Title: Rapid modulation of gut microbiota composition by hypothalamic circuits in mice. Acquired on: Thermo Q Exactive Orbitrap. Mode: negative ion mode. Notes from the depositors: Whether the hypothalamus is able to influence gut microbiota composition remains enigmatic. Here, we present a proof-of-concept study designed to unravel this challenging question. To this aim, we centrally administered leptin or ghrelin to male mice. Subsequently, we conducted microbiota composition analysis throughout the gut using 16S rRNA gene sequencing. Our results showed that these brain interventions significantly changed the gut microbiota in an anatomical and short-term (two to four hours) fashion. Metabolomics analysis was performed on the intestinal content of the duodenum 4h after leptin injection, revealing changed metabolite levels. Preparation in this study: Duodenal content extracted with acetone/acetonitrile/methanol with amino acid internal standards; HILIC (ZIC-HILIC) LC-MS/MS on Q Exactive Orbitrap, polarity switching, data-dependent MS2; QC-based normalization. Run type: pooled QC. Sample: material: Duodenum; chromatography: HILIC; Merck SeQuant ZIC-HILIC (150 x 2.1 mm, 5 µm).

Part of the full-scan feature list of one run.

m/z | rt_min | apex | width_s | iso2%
330.919 | 0.29 | 9.2e4 | 39 | -
91.022 | 0.29 | 1.7e4 | 26 | -
92.929 | 0.35 | 4.2e5 | 42 | -
94.926 | 0.35 | 2.7e5 | 42 | -
170.872 | 0.35 | 7.7e4 | 39 | -
194.925 | 0.35 | 2.7e4 | 23 | -
227.093 | 0.35 | 2.4e4 | 32 | -
187.026 | 0.35 | 2.3e4 | 36 | -
166.055 | 0.35 | 2.3e4 | 29 | -
152.011 | 0.35 | 2.2e4 | 29 | -
154.882 | 0.35 | 2.2e4 | 29 | -
180.974 | 0.35 | 1.7e4 | 26 | -
208.935 | 0.40 | 7.3e4 | 42 | -
94.973 | 0.40 | 5.0e4 | 46 | -
132.956 | 0.40 | 4.9e4 | 36 | -
356.171 | 0.40 | 3.3e4 | 36 | -
210.932 | 0.40 | 3.2e4 | 29 | -
165.838 | 0.40 | 2.5e4 | 36 | -
168.833 | 0.40 | 1.9e4 | 19 | -
72.943 | 0.46 | 6.8e4 | 45 | -
104.955 | 0.46 | 5.5e4 | 42 | -
170.945 | 0.46 | 5.1e4 | 42 | -
182.982 | 0.51 | 4.4e5 | 26 | -
189.862 | 0.51 | 8.8e4 | 26 | -
96.923 | 0.51 | 4.8e4 | 36 | -
356.942 | 0.51 | 2.8e4 | 29 | -
178.012 | 0.51 | 2.0e4 | 23 | -
282.941 | 0.51 | 1.8e4 | 23 | -
221.903 | 0.56 | 1.6e5 | 48 | -
183.005 | 0.56 | 1.1e5 | 43 | -
110.900 | 0.56 | 1.1e5 | 42 | -
177.907 | 0.56 | 1.0e5 | 42 | -
299.919 | 0.56 | 3.1e4 | 29 | -
114.993 | 0.56 | 2.3e4 | 32 | -
155.875 | 0.56 | 2.3e4 | 26 | -
127.941 | 0.56 | 2.2e4 | 39 | -
191.020 | 0.56 | 2.1e4 | 29 | -
68.014 | 0.56 | 1.7e4 | 23 | -
99.010 | 0.56 | 1.6e4 | 32 | -
108.903 | 0.62 | 1.3e5 | 42 | -
